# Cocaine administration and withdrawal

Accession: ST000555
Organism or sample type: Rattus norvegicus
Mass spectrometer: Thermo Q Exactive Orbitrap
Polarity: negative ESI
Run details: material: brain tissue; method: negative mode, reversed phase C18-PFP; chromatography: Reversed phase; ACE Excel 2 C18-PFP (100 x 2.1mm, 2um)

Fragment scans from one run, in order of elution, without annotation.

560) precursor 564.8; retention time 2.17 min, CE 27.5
Abundant [33-100%]: 356.3
Low abundance [0-8%]: 194.1 355.1

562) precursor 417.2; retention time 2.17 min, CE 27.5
Abundant [33-100%]: 208.1
Low abundance [0-8%]: 207.3

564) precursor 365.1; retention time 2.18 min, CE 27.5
Abundant [33-100%]: 275.0 317.2
Less abundant [8-33%]: 203.1 305.1
Low abundance [0-8%]: 245.2 287.2 347.2

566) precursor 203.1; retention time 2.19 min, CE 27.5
Abundant [33-100%]: 159.0
Less abundant [8-33%]: 115.9 142.0 186.0
Low abundance [0-8%]: 173.0

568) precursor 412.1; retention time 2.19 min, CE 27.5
Abundant [33-100%]: 203.0 208.1
Less abundant [8-33%]: 207.0

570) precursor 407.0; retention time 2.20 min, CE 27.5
Abundant [33-100%]: 203.2

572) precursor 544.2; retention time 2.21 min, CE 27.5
Abundant [33-100%]: 203.1

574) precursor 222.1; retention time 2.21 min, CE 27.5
Abundant [33-100%]: 178.1

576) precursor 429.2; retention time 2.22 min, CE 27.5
Abundant [33-100%]: 225.1
Less abundant [8-33%]: 203.1 226.1
Low abundance [0-8%]: 298.1 400.2

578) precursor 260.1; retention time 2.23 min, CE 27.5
Abundant [33-100%]: 130.9 203.0 216.2
Less abundant [8-33%]: 179.2 204.1 215.1 217.2
Low abundance [0-8%]: 87.0 116.1 132.1 178.0 241.0

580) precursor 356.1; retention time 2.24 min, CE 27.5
Abundant [33-100%]: 194.0

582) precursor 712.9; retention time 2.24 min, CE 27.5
Abundant [33-100%]: 356.1
Less abundant [8-33%]: 354.9
Low abundance [0-8%]: 668.4

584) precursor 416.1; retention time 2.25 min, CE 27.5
Abundant [33-100%]: 399.1
Less abundant [8-33%]: 398.4
Low abundance [0-8%]: 223.0

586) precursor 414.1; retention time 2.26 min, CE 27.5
Abundant [33-100%]: 397.1
Less abundant [8-33%]: 396.2
Low abundance [0-8%]: 190.0 398.0

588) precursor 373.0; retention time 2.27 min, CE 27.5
Abundant [33-100%]: 149.0 223.0
Less abundant [8-33%]: 355.2 356.2
Low abundance [0-8%]: 206.1

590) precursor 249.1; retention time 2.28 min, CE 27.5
Abundant [33-100%]: 131.0
Less abundant [8-33%]: 174.0
Low abundance [0-8%]: 112.9

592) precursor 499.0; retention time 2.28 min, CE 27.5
Abundant [33-100%]: 249.1

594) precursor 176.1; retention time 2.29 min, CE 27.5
Abundant [33-100%]: 176.0
Low abundance [0-8%]: 133.1 148.0 149.0 156.8

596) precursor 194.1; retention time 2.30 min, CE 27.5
Abundant [33-100%]: 122.9 194.0
Less abundant [8-33%]: 122.2 135.0
Low abundance [0-8%]: 124.0

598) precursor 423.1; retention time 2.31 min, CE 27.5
Abundant [33-100%]: 217.1 379.1
Less abundant [8-33%]: 218.2
Low abundance [0-8%]: 261.1 380.2

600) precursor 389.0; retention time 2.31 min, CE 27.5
Abundant [33-100%]: 194.2

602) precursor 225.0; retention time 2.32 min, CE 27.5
Abundant [33-100%]: 83.0 207.2
Less abundant [8-33%]: 81.0 124.9 143.1 181.1 209.0
Low abundance [0-8%]: 180.0 196.1

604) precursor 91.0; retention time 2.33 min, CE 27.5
Abundant [33-100%]: 91.0
Less abundant [8-33%]: 71.0
Low abundance [0-8%]: 59.0 89.0

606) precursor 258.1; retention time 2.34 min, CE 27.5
Abundant [33-100%]: 199.0

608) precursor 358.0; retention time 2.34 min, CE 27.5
Abundant [33-100%]: 121.9

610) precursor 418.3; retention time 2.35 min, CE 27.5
Abundant [33-100%]: 374.2
Less abundant [8-33%]: 171.0 264.1 344.1 373.3 375.2 400.2
Low abundance [0-8%]: 153.0 265.1 399.1

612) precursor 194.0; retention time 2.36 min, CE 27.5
Abundant [33-100%]: 122.9 194.0
Less abundant [8-33%]: 135.0
Low abundance [0-8%]: 122.0 124.0

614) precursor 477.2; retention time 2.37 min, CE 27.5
Abundant [33-100%]: 377.2
Less abundant [8-33%]: 378.2

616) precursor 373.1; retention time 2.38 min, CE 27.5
Abundant [33-100%]: 149.1 223.1
Less abundant [8-33%]: 355.2 356.1
Low abundance [0-8%]: 206.1

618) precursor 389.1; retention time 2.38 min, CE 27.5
Abundant [33-100%]: 307.1 309.1
Less abundant [8-33%]: 233.1 263.1 265.3 277.1 289.2 308.3 310.1
Low abundance [0-8%]: 234.2 245.1 248.1 264.1 374.1

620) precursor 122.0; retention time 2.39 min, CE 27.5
Abundant [33-100%]: 121.9
Less abundant [8-33%]: 78.0
Low abundance [0-8%]: 77.1

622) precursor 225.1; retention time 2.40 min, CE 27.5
Abundant [33-100%]: 83.0 207.2
Less abundant [8-33%]: 81.0 125.0 143.1 209.1
Low abundance [0-8%]: 179.9 181.0 208.3

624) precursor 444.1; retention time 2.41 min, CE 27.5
Abundant [33-100%]: 283.2 400.2 427.1
Less abundant [8-33%]: 192.1 206.9 383.2
Low abundance [0-8%]: 190.0 282.2 401.2

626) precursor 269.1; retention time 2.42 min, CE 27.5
Abundant [33-100%]: 131.1 225.1 251.1
Less abundant [8-33%]: 194.2
Low abundance [0-8%]: 112.9 176.0 181.1 207.0 241.3 255.0

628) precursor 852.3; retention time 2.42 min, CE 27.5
Abundant [33-100%]: 499.2 820.9 833.2 842.0
Less abundant [8-33%]: 272.1 500.2 579.2 820.0 829.2 834.1 835.2 842.7
Low abundance [0-8%]: 254.2 273.1 497.2 690.2 723.3 742.0 749.8 821.8 832.5 843.6

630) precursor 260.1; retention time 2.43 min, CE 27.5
Abundant [33-100%]: 131.0
Low abundance [0-8%]: 132.1

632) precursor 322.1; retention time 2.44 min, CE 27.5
Abundant [33-100%]: 160.0
Less abundant [8-33%]: 161.0

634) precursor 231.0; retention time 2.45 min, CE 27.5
Abundant [33-100%]: 74.0 155.9
Low abundance [0-8%]: 156.9 187.0 188.0

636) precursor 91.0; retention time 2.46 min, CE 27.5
Abundant [33-100%]: 91.0
Low abundance [0-8%]: 59.0 70.9 89.0

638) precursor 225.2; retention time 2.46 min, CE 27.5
Abundant [33-100%]: 82.9 192.0
Less abundant [8-33%]: 143.0 193.0 207.1
Low abundance [0-8%]: 81.1 84.0 125.1 181.2 208.2

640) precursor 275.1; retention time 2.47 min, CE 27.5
Abundant [33-100%]: 127.0
Less abundant [8-33%]: 109.0 147.0 231.1
Low abundance [0-8%]: 128.0 232.1

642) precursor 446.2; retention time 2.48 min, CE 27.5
Abundant [33-100%]: 366.1
Less abundant [8-33%]: 364.1 367.2
Low abundance [0-8%]: 334.2

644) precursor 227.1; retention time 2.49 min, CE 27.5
Abundant [33-100%]: 74.0 98.0 115.9 141.8 208.2
Less abundant [8-33%]: 80.9 83.0 84.0 182.9 195.1 209.2 227.3
Low abundance [0-8%]: 82.1 114.0 114.9 136.2 143.1 144.2 181.7 184.1 210.2 211.3

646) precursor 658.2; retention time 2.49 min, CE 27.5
Abundant [33-100%]: 546.5 547.4

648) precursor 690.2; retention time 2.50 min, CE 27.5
Abundant [33-100%]: 499.1
Less abundant [8-33%]: 272.2 500.2
Low abundance [0-8%]: 497.1 669.0 672.1

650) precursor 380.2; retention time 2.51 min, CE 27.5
Abundant [33-100%]: 363.0
Less abundant [8-33%]: 364.1

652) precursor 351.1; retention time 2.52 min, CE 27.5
Abundant [33-100%]: 307.1
Less abundant [8-33%]: 263.2 289.2 308.1 333.1
Low abundance [0-8%]: 264.2 334.2

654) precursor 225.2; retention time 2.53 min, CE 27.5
Abundant [33-100%]: 83.0 207.2
Less abundant [8-33%]: 80.9 143.1
Low abundance [0-8%]: 125.0 126.0 191.9 208.2

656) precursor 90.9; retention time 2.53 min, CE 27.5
Abundant [33-100%]: 91.1
Low abundance [0-8%]: 59.0 71.0 88.9

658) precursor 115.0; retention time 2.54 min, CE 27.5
Abundant [33-100%]: 114.9
Low abundance [0-8%]: 71.1 97.1

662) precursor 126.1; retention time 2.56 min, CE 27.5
Abundant [33-100%]: 126.1
Less abundant [8-33%]: 125.2

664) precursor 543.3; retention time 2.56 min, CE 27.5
Abundant [33-100%]: 338.0 355.1 397.1 414.0 525.1
Less abundant [8-33%]: 339.1 415.2 484.2 524.2 526.0
Low abundance [0-8%]: 282.2 356.2 398.3 485.2 498.2 500.3

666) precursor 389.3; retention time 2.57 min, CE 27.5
Abundant [33-100%]: 195.0 263.1 309.0
Less abundant [8-33%]: 190.0 196.1 233.0 248.1 265.1 307.0 345.1
Low abundance [0-8%]: 162.1 180.1 191.1 231.2 264.0 266.2 302.2 310.2 344.0 370.3 371.2 374.1

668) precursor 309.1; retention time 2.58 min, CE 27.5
Abundant [33-100%]: 265.1
Low abundance [0-8%]: 266.1

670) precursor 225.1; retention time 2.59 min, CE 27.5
Abundant [33-100%]: 83.0 207.2
Less abundant [8-33%]: 81.0 143.0
Low abundance [0-8%]: 125.0 208.1 209.1

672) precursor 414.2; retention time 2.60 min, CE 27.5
Abundant [33-100%]: 341.1 396.4 397.1
Less abundant [8-33%]: 190.0 353.1
Low abundance [0-8%]: 293.0 294.1 334.2 342.2 352.2 354.0 355.1 370.1 379.2 398.2

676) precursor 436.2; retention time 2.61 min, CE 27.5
Abundant [33-100%]: 419.1
Less abundant [8-33%]: 420.2
Low abundance [0-8%]: 341.1 360.0 377.1

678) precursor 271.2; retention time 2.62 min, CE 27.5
Abundant [33-100%]: 130.9
Less abundant [8-33%]: 113.0 196.1 197.1 227.1
Low abundance [0-8%]: 169.2 209.1 228.2 243.1 253.2

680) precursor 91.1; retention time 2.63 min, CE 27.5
Abundant [33-100%]: 90.9
Less abundant [8-33%]: 71.0
Low abundance [0-8%]: 59.0 89.0

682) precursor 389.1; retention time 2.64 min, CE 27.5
Abundant [33-100%]: 263.1 307.1
Less abundant [8-33%]: 289.1 308.1
Low abundance [0-8%]: 195.1 230.0 233.2 245.1 248.1 264.2 292.2 309.1

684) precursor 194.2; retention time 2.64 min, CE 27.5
Abundant [33-100%]: 79.9
Less abundant [8-33%]: 122.9
Low abundance [0-8%]: 134.9 148.9 186.5 194.1

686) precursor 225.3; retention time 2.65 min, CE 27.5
Abundant [33-100%]: 83.0 207.0
Less abundant [8-33%]: 80.9 125.1 143.0
Low abundance [0-8%]: 84.0 208.1 209.1

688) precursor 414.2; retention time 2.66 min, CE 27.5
Abundant [33-100%]: 341.1 355.1 397.1
Less abundant [8-33%]: 190.1 338.1 353.1 354.2 396.0 398.2
Low abundance [0-8%]: 293.1 294.1 337.4 342.1 378.3
